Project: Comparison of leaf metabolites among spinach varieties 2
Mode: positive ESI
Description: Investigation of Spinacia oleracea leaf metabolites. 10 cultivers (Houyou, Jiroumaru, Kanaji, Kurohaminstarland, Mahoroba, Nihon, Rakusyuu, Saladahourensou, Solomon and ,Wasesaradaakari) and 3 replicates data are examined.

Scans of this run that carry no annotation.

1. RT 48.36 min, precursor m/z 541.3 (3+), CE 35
| m/z | rel. int. |
|---|---|
| 736.9 | 100 |
| 491.6 | 14 |
| 509.8 | 9 |
| 680.3 | 5 |
| 498.1 | 5 |
| 525.8 | 4 |
| 583.2 | 3 |

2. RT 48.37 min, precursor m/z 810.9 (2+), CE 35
| m/z | rel. int. |
|---|---|
| 736.6 | 100 |
| 680.1 | 50 |
| 788.1 | 22 |
| 1164.6 | 21 |
| 722.7 | 13 |
| 737.5 | 12 |
| 1165.6 | 12 |
| 665.8 | 10 |
| 1065.5 | 9 |
| 1221.6 | 9 |
| 680.9 | 7 |
| 793.8 | 6 |
| 666.4 | 6 |
| 727.9 | 6 |
| 801.7 | 5 |
| 994.4 | 5 |
| 1222.6 | 5 |
| 788.9 | 4 |
| 308.2 | 4 |

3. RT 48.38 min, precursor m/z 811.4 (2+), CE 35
| m/z | rel. int. |
|---|---|
| 736.8 | 100 |
| 680.2 | 52 |
| 737.5 | 27 |
| 788.4 | 19 |
| 1165.5 | 19 |
| 666.3 | 14 |
| 680.9 | 12 |
| 793.6 | 10 |
| 1164.5 | 9 |
| 722.8 | 9 |
| 1222.6 | 8 |
| 802.1 | 8 |
| 789.1 | 7 |
| 1066.5 | 7 |
| 728.1 | 6 |
| 667.1 | 5 |
| 1065.4 | 4 |
| 995.5 | 4 |
| 1166.5 | 4 |
| 1221.6 | 3 |

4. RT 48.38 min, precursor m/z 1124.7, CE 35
| m/z | rel. int. |
|---|---|
| 1066.6 | 100 |
| 1065.7 | 94 |
| 1106.7 | 27 |
| 1105.7 | 20 |
| 995.6 | 7 |
| 994.6 | 6 |
| 1095.7 | 4 |
| 1096.7 | 4 |
| 1038.7 | 4 |

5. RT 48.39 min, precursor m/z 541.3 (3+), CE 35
| m/z | rel. int. |
|---|---|
| 736.9 | 100 |
| 491.6 | 10 |
| 509.9 | 9 |
| 525.9 | 7 |
| 498.2 | 5 |
| 680.2 | 4 |

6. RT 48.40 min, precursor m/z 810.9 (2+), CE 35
| m/z | rel. int. |
|---|---|
| 736.6 | 100 |
| 680.1 | 43 |
| 1164.6 | 18 |
| 788.1 | 15 |
| 722.7 | 13 |
| 666.0 | 11 |
| 1165.6 | 9 |
| 793.2 | 9 |
| 737.5 | 9 |
| 1065.5 | 8 |
| 1221.6 | 6 |
| 801.7 | 5 |
| 727.7 | 5 |
| 1222.5 | 4 |
| 1066.6 | 4 |
| 794.1 | 4 |
| 681.1 | 4 |
| 994.6 | 4 |
| 789.0 | 3 |

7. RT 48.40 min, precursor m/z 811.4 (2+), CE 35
| m/z | rel. int. |
|---|---|
| 736.7 | 100 |
| 680.2 | 49 |
| 737.5 | 20 |
| 788.3 | 16 |
| 1164.5 | 13 |
| 1165.6 | 12 |
| 666.2 | 12 |
| 722.7 | 11 |
| 801.8 | 8 |
| 681.0 | 8 |
| 794.1 | 7 |
| 1222.6 | 6 |
| 1221.6 | 6 |
| 789.0 | 6 |
| 1065.5 | 6 |
| 1066.6 | 5 |
| 793.2 | 5 |
| 728.4 | 4 |
| 727.7 | 4 |
| 1166.6 | 4 |
| 994.5 | 3 |
| 456.3 | 3 |

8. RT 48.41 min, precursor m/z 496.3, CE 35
| m/z | rel. int. |
|---|---|
| 478.3 | 100 |
| 184.1 | 40 |

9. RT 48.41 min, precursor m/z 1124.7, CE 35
| m/z | rel. int. |
|---|---|
| 1066.7 | 100 |
| 1065.7 | 95 |
| 1106.7 | 25 |
| 1105.7 | 24 |
| 995.7 | 7 |
| 994.6 | 7 |
| 1038.7 | 4 |
| 1096.6 | 4 |
| 1095.6 | 3 |
| 863.4 | 3 |

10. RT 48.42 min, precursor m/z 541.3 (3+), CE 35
| m/z | rel. int. |
|---|---|
| 736.8 | 100 |
| 491.6 | 17 |
| 737.5 | 14 |
| 509.8 | 7 |
| 525.9 | 7 |
| 680.3 | 7 |
| 498.2 | 4 |

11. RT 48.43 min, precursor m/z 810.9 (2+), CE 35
| m/z | rel. int. |
|---|---|
| 736.6 | 100 |
| 679.9 | 32 |
| 680.5 | 28 |
| 1164.5 | 18 |
| 666.1 | 15 |
| 722.6 | 15 |
| 788.6 | 14 |
| 737.5 | 11 |
| 787.9 | 11 |
| 1065.5 | 10 |
| 1165.5 | 10 |
| 793.4 | 8 |
| 1221.6 | 6 |
| 727.7 | 5 |
| 1222.6 | 4 |
| 1066.5 | 4 |
| 994.4 | 4 |
| 801.8 | 3 |
| 456.3 | 3 |

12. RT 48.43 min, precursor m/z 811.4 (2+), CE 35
| m/z | rel. int. |
|---|---|
| 736.8 | 100 |
| 680.2 | 47 |
| 737.6 | 25 |
| 788.3 | 16 |
| 666.2 | 12 |
| 1165.6 | 12 |
| 1164.6 | 11 |
| 681.0 | 9 |
| 722.8 | 8 |
| 789.2 | 8 |
| 728.3 | 7 |
| 1066.6 | 7 |
| 1222.6 | 6 |
| 801.8 | 5 |
| 794.1 | 5 |
| 1065.5 | 5 |
| 1166.6 | 4 |
| 793.2 | 4 |
| 667.0 | 4 |
| 1221.4 | 4 |

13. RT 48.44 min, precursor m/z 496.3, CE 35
| m/z | rel. int. |
|---|---|
| 478.3 | 100 |
| 184.2 | 35 |

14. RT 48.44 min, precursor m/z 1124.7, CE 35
| m/z | rel. int. |
|---|---|
| 1066.6 | 100 |
| 1065.6 | 51 |
| 1106.7 | 23 |
| 1105.8 | 11 |
| 995.6 | 6 |
| 1096.7 | 4 |
| 994.6 | 4 |
| 1038.7 | 3 |

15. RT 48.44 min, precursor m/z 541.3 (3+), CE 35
| m/z | rel. int. |
|---|---|
| 736.8 | 100 |
| 491.5 | 10 |
| 509.9 | 8 |
| 525.7 | 7 |
| 680.3 | 4 |

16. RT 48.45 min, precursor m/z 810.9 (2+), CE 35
| m/z | rel. int. |
|---|---|
| 736.3 | 100 |
| 680.1 | 97 |
| 737.0 | 80 |
| 788.1 | 29 |
| 1164.6 | 27 |
| 666.1 | 26 |
| 722.7 | 22 |
| 1165.5 | 17 |
| 1065.5 | 16 |
| 793.3 | 12 |
| 1221.5 | 12 |
| 1222.7 | 8 |
| 1066.5 | 8 |
| 994.5 | 7 |
| 801.6 | 6 |
| 788.9 | 6 |
| 727.5 | 6 |
| 538.3 | 5 |
| 728.2 | 5 |
| 802.2 | 4 |
| 667.0 | 4 |
| 995.5 | 4 |
| 794.0 | 4 |
| 308.2 | 4 |
| 723.6 | 3 |
| 780.3 | 3 |

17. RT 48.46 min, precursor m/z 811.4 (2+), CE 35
| m/z | rel. int. |
|---|---|
| 737.1 | 100 |
| 736.3 | 69 |
| 680.5 | 51 |
| 679.8 | 33 |
| 788.2 | 30 |
| 1164.6 | 21 |
| 666.1 | 19 |
| 722.7 | 18 |
| 1165.6 | 15 |
| 793.3 | 13 |
| 801.7 | 13 |
| 1065.5 | 11 |
| 1222.6 | 8 |
| 789.1 | 7 |
| 1066.6 | 7 |
| 1221.6 | 7 |
| 794.2 | 7 |
| 727.8 | 6 |
| 994.5 | 6 |
| 723.5 | 5 |
| 1166.6 | 5 |
| 681.5 | 4 |
| 308.3 | 4 |
| 995.5 | 3 |
| 456.3 | 3 |

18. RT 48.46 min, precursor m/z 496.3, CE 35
| m/z | rel. int. |
|---|---|
| 478.4 | 100 |
| 184.1 | 37 |

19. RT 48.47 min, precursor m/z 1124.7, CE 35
| m/z | rel. int. |
|---|---|
| 1066.7 | 100 |
| 1065.8 | 58 |
| 1106.7 | 27 |
| 1105.7 | 11 |
| 995.6 | 7 |
| 994.6 | 4 |
| 1038.6 | 4 |
| 1096.7 | 4 |

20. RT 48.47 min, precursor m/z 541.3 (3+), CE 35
| m/z | rel. int. |
|---|---|
| 736.8 | 100 |
| 491.6 | 17 |
| 737.5 | 15 |
| 509.9 | 8 |
| 525.9 | 7 |
| 498.1 | 5 |
| 680.3 | 3 |

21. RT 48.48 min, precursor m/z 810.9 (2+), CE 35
| m/z | rel. int. |
|---|---|
| 736.6 | 100 |
| 680.0 | 43 |
| 1164.6 | 16 |
| 737.4 | 15 |
| 788.6 | 11 |
| 722.6 | 10 |
| 1165.5 | 10 |
| 1065.5 | 10 |
| 665.8 | 10 |
| 787.9 | 9 |
| 793.2 | 8 |
| 666.6 | 8 |
| 1221.6 | 7 |
| 681.0 | 6 |
| 1222.6 | 5 |
| 727.9 | 4 |
| 994.5 | 4 |
| 794.2 | 4 |
| 1066.5 | 4 |

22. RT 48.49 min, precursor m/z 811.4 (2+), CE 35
| m/z | rel. int. |
|---|---|
| 737.1 | 100 |
| 736.5 | 68 |
| 680.6 | 46 |
| 680.0 | 33 |
| 788.3 | 27 |
| 1165.6 | 17 |
| 722.8 | 16 |
| 666.3 | 16 |
| 1164.5 | 15 |
| 1066.5 | 10 |
| 793.3 | 10 |
| 1222.5 | 7 |
| 1065.5 | 7 |
| 801.9 | 7 |
| 789.2 | 7 |
| 1166.6 | 6 |
| 794.0 | 5 |
| 667.0 | 5 |
| 1221.5 | 5 |
| 994.5 | 4 |
| 723.4 | 4 |
| 995.4 | 4 |
| 802.5 | 4 |
| 681.6 | 4 |
| 728.3 | 4 |
| 308.2 | 3 |
| 1223.6 | 3 |

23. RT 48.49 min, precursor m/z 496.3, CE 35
| m/z | rel. int. |
|---|---|
| 478.4 | 100 |
| 184.1 | 37 |

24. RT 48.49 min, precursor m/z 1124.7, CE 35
| m/z | rel. int. |
|---|---|
| 1066.6 | 100 |
| 1065.7 | 89 |
| 1106.7 | 26 |
| 1105.7 | 20 |
| 995.6 | 8 |
| 994.6 | 8 |
| 1038.6 | 4 |
| 1096.7 | 4 |

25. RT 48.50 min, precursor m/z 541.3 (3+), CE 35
| m/z | rel. int. |
|---|---|
| 736.9 | 100 |
| 491.6 | 11 |
| 510.0 | 8 |
| 525.8 | 6 |
| 498.1 | 5 |
| 680.2 | 5 |

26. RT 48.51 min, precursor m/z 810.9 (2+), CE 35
| m/z | rel. int. |
|---|---|
| 736.6 | 100 |
| 679.9 | 32 |
| 680.5 | 19 |
| 1164.5 | 15 |
| 737.5 | 11 |
| 788.6 | 10 |
| 722.3 | 10 |
| 665.8 | 10 |
| 1165.6 | 10 |
| 793.1 | 9 |
| 787.8 | 9 |
| 1065.5 | 7 |
| 723.0 | 7 |
| 1222.6 | 6 |
| 1221.6 | 6 |
| 727.8 | 6 |
| 994.3 | 5 |
| 666.5 | 4 |
| 1066.5 | 4 |
| 801.7 | 4 |
| 793.9 | 3 |

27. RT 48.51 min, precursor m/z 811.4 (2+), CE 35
| m/z | rel. int. |
|---|---|
| 736.7 | 100 |
| 680.1 | 50 |
| 788.2 | 19 |
| 1164.6 | 16 |
| 737.5 | 15 |
| 1165.5 | 13 |
| 722.7 | 10 |
| 681.0 | 10 |
| 666.6 | 9 |
| 793.3 | 7 |
| 1065.5 | 7 |
| 801.8 | 7 |
| 794.1 | 6 |
| 665.8 | 6 |
| 1221.6 | 5 |
| 1222.6 | 5 |
| 789.0 | 5 |
| 1166.5 | 4 |
| 994.5 | 4 |
| 1066.5 | 4 |
| 727.7 | 4 |
| 723.5 | 4 |

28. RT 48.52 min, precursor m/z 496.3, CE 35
| m/z | rel. int. |
|---|---|
| 478.4 | 100 |
| 184.0 | 39 |

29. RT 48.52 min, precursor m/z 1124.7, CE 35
| m/z | rel. int. |
|---|---|
| 1066.6 | 100 |
| 1065.6 | 42 |
| 1106.7 | 26 |
| 1105.7 | 8 |
| 995.6 | 7 |
| 1096.7 | 4 |
| 1038.6 | 3 |
| 994.6 | 3 |

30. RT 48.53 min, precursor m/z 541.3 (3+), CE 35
| m/z | rel. int. |
|---|---|
| 736.8 | 100 |
| 491.5 | 12 |
| 509.8 | 7 |
| 526.1 | 5 |
| 680.4 | 4 |

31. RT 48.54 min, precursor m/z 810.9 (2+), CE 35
| m/z | rel. int. |
|---|---|
| 736.7 | 100 |
| 680.1 | 45 |
| 1164.6 | 16 |
| 788.1 | 15 |
| 722.6 | 13 |
| 1165.5 | 11 |
| 666.0 | 10 |
| 1065.5 | 8 |
| 1221.6 | 7 |
| 793.8 | 5 |
| 1222.6 | 5 |
| 680.9 | 5 |
| 793.1 | 4 |
| 727.8 | 3 |
| 994.5 | 3 |

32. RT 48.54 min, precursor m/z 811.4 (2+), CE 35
| m/z | rel. int. |
|---|---|
| 736.6 | 100 |
| 680.1 | 51 |
| 737.5 | 23 |
| 722.7 | 17 |
| 1164.5 | 14 |
| 1165.6 | 12 |
| 788.5 | 12 |
| 681.0 | 11 |
| 1065.6 | 9 |
| 793.3 | 9 |
| 787.8 | 9 |
| 801.8 | 8 |
| 666.5 | 8 |
| 665.8 | 7 |
| 1221.5 | 7 |
| 794.0 | 6 |
| 1222.6 | 5 |
| 728.1 | 5 |
| 994.4 | 5 |
| 723.6 | 5 |
| 1066.6 | 4 |
| 1166.6 | 3 |

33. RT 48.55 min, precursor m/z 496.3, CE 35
| m/z | rel. int. |
|---|---|
| 478.4 | 100 |
| 184.2 | 40 |

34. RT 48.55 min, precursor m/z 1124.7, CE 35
| m/z | rel. int. |
|---|---|
| 1066.7 | 100 |
| 1065.7 | 78 |
| 1106.7 | 26 |
| 1105.6 | 17 |
| 995.6 | 7 |
| 994.6 | 5 |
| 1038.7 | 5 |
| 1096.7 | 4 |

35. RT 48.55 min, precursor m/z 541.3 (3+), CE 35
| m/z | rel. int. |
|---|---|
| 736.9 | 100 |
| 491.6 | 13 |
| 510.0 | 10 |
| 525.9 | 5 |
| 498.1 | 4 |
| 482.1 | 4 |
| 680.4 | 4 |

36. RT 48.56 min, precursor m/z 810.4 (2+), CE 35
| m/z | rel. int. |
|---|---|
| 736.4 | 100 |
| 680.1 | 76 |
| 737.1 | 73 |
| 788.1 | 28 |
| 1164.5 | 27 |
| 666.1 | 21 |
| 722.7 | 20 |
| 1165.6 | 13 |
| 793.2 | 12 |
| 1065.5 | 11 |
| 1221.6 | 10 |
| 680.9 | 8 |
| 727.7 | 7 |
| 994.5 | 7 |
| 1222.6 | 7 |
| 802.1 | 6 |
| 794.1 | 6 |
| 456.1 | 5 |
| 789.1 | 5 |
| 1066.5 | 4 |
| 1166.6 | 4 |
| 308.3 | 4 |
| 538.4 | 3 |

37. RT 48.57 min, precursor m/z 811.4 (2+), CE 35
| m/z | rel. int. |
|---|---|
| 736.7 | 100 |
| 680.1 | 49 |
| 737.5 | 26 |
| 666.2 | 15 |
| 788.2 | 15 |
| 1164.5 | 14 |
| 1165.5 | 13 |
| 681.0 | 11 |
| 723.1 | 11 |
| 793.4 | 9 |
| 789.0 | 7 |
| 1065.6 | 7 |
| 801.8 | 7 |
| 1221.6 | 6 |
| 1222.6 | 6 |
| 722.4 | 6 |
| 1166.6 | 5 |
| 667.0 | 5 |
| 1066.6 | 5 |
| 727.7 | 4 |
| 794.2 | 4 |

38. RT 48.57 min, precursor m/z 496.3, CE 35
| m/z | rel. int. |
|---|---|
| 478.4 | 100 |
| 184.2 | 42 |

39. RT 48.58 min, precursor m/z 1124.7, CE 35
| m/z | rel. int. |
|---|---|
| 1066.6 | 100 |
| 1065.6 | 62 |
| 1106.6 | 26 |
| 1105.7 | 13 |
| 995.6 | 7 |
| 994.6 | 5 |
| 1038.6 | 3 |
| 1096.7 | 3 |

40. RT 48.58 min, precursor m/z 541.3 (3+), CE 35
| m/z | rel. int. |
|---|---|
| 736.8 | 100 |
| 491.5 | 16 |
| 737.4 | 12 |
| 509.8 | 11 |
| 525.8 | 6 |
| 680.2 | 5 |
| 498.0 | 4 |

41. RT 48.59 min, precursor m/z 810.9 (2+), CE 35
| m/z | rel. int. |
|---|---|
| 680.2 | 100 |
| 737.0 | 94 |
| 736.3 | 88 |
| 1164.5 | 33 |
| 788.1 | 28 |
| 722.6 | 24 |
| 1165.5 | 15 |
| 665.9 | 13 |
| 793.7 | 12 |
| 1221.5 | 11 |
| 1065.5 | 10 |
| 666.7 | 9 |
| 1222.5 | 9 |
| 792.9 | 8 |
| 994.5 | 8 |
| 801.7 | 8 |
| 728.0 | 7 |
| 1066.5 | 4 |
| 723.5 | 4 |
| 421.3 | 4 |
| 308.4 | 4 |
| 439.2 | 4 |
| 789.0 | 4 |
| 682.0 | 4 |
| 626.3 | 4 |
| 1166.7 | 3 |
| 1136.7 | 3 |

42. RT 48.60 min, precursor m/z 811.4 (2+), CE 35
| m/z | rel. int. |
|---|---|
| 737.1 | 100 |
| 736.3 | 78 |
| 680.1 | 70 |
| 788.2 | 27 |
| 1164.5 | 22 |
| 722.7 | 21 |
| 666.1 | 17 |
| 1165.6 | 16 |
| 681.0 | 14 |
| 801.7 | 11 |
| 1065.6 | 11 |
| 1221.6 | 9 |
| 793.3 | 8 |
| 789.1 | 8 |
| 1066.5 | 7 |
| 794.0 | 7 |
| 727.7 | 6 |
| 994.6 | 6 |
| 1222.6 | 6 |
| 1166.6 | 5 |
| 667.0 | 4 |
| 723.6 | 4 |
| 456.2 | 4 |
| 308.2 | 4 |
| 728.6 | 3 |

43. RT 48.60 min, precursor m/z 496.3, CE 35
| m/z | rel. int. |
|---|---|
| 478.4 | 100 |
| 184.1 | 43 |

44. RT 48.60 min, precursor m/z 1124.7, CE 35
| m/z | rel. int. |
|---|---|
| 1066.6 | 100 |
| 1065.6 | 41 |
| 1106.6 | 27 |
| 1105.7 | 8 |
| 995.6 | 7 |
| 1038.7 | 5 |
| 1096.7 | 3 |

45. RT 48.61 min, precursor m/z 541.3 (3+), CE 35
| m/z | rel. int. |
|---|---|
| 737.0 | 100 |
| 491.6 | 11 |
| 525.8 | 6 |
| 510.1 | 5 |
| 680.5 | 5 |

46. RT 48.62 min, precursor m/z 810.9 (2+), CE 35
| m/z | rel. int. |
|---|---|
| 736.4 | 100 |
| 737.0 | 65 |
| 679.8 | 52 |
| 680.5 | 44 |
| 788.1 | 28 |
| 1164.5 | 28 |
| 666.1 | 18 |
| 1165.6 | 18 |
| 793.3 | 16 |
| 722.5 | 12 |
| 1065.5 | 12 |
| 1221.6 | 10 |
| 1222.6 | 9 |
| 723.1 | 8 |
| 794.0 | 6 |
| 1066.5 | 6 |
| 801.7 | 6 |
| 728.0 | 6 |
| 789.0 | 5 |
| 1166.7 | 4 |
| 456.2 | 4 |
| 994.5 | 4 |

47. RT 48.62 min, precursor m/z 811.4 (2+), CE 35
| m/z | rel. int. |
|---|---|
| 736.7 | 100 |
| 680.2 | 43 |
| 737.5 | 22 |
| 788.2 | 18 |
| 723.1 | 11 |
| 680.9 | 11 |
| 1165.5 | 10 |
| 1164.5 | 10 |
| 666.1 | 9 |
| 793.7 | 8 |
| 802.1 | 8 |
| 789.1 | 6 |
| 1222.6 | 6 |
| 1065.5 | 6 |
| 1066.5 | 6 |
| 1221.5 | 4 |
| 1166.6 | 4 |
| 727.8 | 4 |
| 722.4 | 4 |
| 667.0 | 3 |
| 728.7 | 3 |

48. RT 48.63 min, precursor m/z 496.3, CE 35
| m/z | rel. int. |
|---|---|
| 478.4 | 100 |
| 184.1 | 42 |

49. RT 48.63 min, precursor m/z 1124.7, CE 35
| m/z | rel. int. |
|---|---|
| 1066.7 | 100 |
| 1065.7 | 70 |
| 1106.7 | 28 |
| 1105.7 | 16 |
| 995.6 | 7 |
| 994.6 | 5 |
| 1096.8 | 4 |
| 1038.7 | 4 |

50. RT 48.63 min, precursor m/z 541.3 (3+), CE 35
| m/z | rel. int. |
|---|---|
| 736.9 | 100 |
| 491.6 | 12 |
| 509.9 | 8 |
| 526.0 | 3 |

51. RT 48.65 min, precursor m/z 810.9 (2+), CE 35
| m/z | rel. int. |
|---|---|
| 736.6 | 100 |
| 680.1 | 50 |
| 1164.5 | 18 |
| 666.1 | 14 |
| 787.9 | 13 |
| 788.6 | 11 |
| 1165.6 | 10 |
| 793.2 | 10 |
| 723.0 | 10 |
| 1221.6 | 8 |
| 737.5 | 8 |
| 722.3 | 7 |
| 1065.5 | 7 |
| 681.0 | 6 |
| 801.7 | 4 |
| 1222.6 | 4 |
| 994.5 | 4 |
| 1066.5 | 3 |
